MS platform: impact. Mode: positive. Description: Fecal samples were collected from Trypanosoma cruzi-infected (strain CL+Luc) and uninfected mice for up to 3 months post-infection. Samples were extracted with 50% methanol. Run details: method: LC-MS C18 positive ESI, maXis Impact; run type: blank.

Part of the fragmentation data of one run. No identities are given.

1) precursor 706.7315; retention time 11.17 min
**mid** 117.0955,226.9534,467.3109,496.3269,554.8713,583.3909,612.4157,670.4611,702.9827,703.2340,703.4868,704.4630,704.9730
**high** 706.7278

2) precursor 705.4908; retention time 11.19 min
**mid** 117.0956,158.9694,175.1376,438.2875,439.2864,461.2979,467.3068,554.3809,703.4811
**high** 226.9554,702.4805,702.7357,702.9821,703.2373

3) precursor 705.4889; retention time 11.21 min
**mid** 90.9828,117.0964,158.9700,362.9291,438.2885,496.3292,525.3577,583.3932,703.4826
**high** 226.9561,702.4791,702.7318,702.9828,703.2341

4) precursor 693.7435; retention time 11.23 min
**mid** 158.9706,216.9266,409.2714,447.2969,467.3058,554.8690
**high** 226.9557,438.2907,496.3287,525.3563,691.4761,691.7249,691.9805,692.2253

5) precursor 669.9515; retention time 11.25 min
**mid** 158.9698,447.2871,666.2029,667.1074,667.2122,667.7887,668.1258,668.4478
**high** 226.9566,666.4572,666.7047,666.9564,667.4524,669.9465

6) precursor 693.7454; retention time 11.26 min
**mid** 554.3716
**high** 216.9294,226.9544,409.2719,438.2928,467.3122,496.3311,525.3517,554.8804,612.4195,691.4723,691.7232,691.9768,692.2223

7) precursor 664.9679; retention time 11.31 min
**mid** 233.1839,438.2890,467.8136,496.3346,505.3436,525.3570,525.8503,554.3777,554.8713,583.9155,648.4385
**high** 158.9691,226.9558,663.4313

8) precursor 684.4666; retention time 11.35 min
**mid** 226.9551,409.2711,438.2945,447.3019,467.3099,665.9521,666.2133,666.4667,680.7136,681.2274,681.4699,681.7149
**high** 680.9736,684.4664

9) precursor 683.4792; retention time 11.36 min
**mid** 277.1866,371.2402,438.2998,467.3161,612.4294,666.4554,680.8035,681.7108
**high** 226.9572,680.4643,680.7177,680.9716,681.2231,681.4672

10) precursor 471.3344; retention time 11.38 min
**low** 172.0398
**high** 471.3322

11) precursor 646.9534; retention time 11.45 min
**high** 226.9568,402.2688,489.3243,496.3331,518.3446,547.3715,623.9305,643.4194,645.4151

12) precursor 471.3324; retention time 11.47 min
**low** 469.3105
**mid** 469.3931
**high** 471.3307

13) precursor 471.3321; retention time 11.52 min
**low** 133.9850
**mid** 469.3842
**high** 471.3311

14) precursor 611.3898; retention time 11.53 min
**mid** 87.0495,158.9695,200.9577,226.9595,270.9796,588.3888,588.8903,609.3487,609.4156,609.7520
**high** 611.3915

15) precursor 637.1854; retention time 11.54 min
**low** 380.2420,496.3338,612.4088,621.4129
**mid** 90.9826,227.9598,362.9357,409.2644,554.3801,583.3901,634.4104
**high** 158.9691,226.9554,637.1883

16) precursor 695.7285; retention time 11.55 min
**mid** 115.0801,158.9695,467.3098,496.3337,525.3563,525.8575,554.3705,554.8696,583.8954,691.9714,692.2261,692.4780
**high** 226.9549,695.7253

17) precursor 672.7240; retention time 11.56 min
**mid** 90.9831,158.9674,226.9568,322.2017,409.2709,438.2907,496.3279,554.8694,670.6987
**high** 669.4333,669.9337,670.4470,670.9480

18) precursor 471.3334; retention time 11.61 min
**low** 129.9923
**high** 471.3314

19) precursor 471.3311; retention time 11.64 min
**mid** 469.3175,469.3839
**high** 471.3333

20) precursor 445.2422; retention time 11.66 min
**mid** 90.9830,107.9744,158.9677,172.0394,175.0392,176.0719,341.1975,400.2428,443.3029,443.3358
**high** 399.2384,445.2450

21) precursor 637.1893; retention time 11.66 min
**low** 409.2660,467.3091,617.4103,633.4604
**mid** 90.9832,163.0018,351.2364,362.9269,438.7961,525.3604,635.4288
**high** 158.9692,226.9563,637.1877

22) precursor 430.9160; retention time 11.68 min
**mid** 159.9694,428.2562,428.3116
**high** 90.9834,158.9682,226.9558,429.2868

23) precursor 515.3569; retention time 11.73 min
**low** 107.9737
**mid** 158.9690,175.0387,176.0719,226.9560,469.3157,513.3544,513.4071
**high** 515.3601

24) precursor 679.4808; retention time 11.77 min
**mid** 226.9568,409.2724,438.7925,467.3106,473.9874,496.3393,496.8345,525.3508,554.3770,583.3926,583.8980,675.9536,676.4495
**high** 677.4120

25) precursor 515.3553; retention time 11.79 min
**low** 90.9828,318.0580,513.4207
**mid** 158.9705,176.0719,226.9531,243.9484
**high** 515.3618

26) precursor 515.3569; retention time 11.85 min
**low** 90.9817,312.0455,469.3117
**mid** 158.9689,175.0376,176.0704,226.9573,513.4051
**high** 515.3577

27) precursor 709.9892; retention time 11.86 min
**mid** 158.9704,226.9550,298.9755,438.7970,525.3522,583.4063,691.7252,691.9766,706.7316,706.8159,707.1413,707.4783
**high** 706.4815,709.9854

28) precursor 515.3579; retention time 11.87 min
**low** 90.9839,241.0472,318.0620,469.3174
**mid** 107.9741,158.9682,175.0382,176.0725,226.9500
**high** 515.3575

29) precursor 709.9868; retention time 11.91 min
**mid** 90.9826,158.9684,226.9550,409.2703,409.7797,438.2911,494.3205,496.3314,525.3579,554.3628,691.7186,706.4846,707.1508
**high** 709.9846

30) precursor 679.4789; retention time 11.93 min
**mid** 447.2939,496.3369,525.3436,554.3757,554.8721,583.8959,612.4084,641.9376,662.9514,663.2038,675.9474,676.4765,676.9775
**high** 677.4106
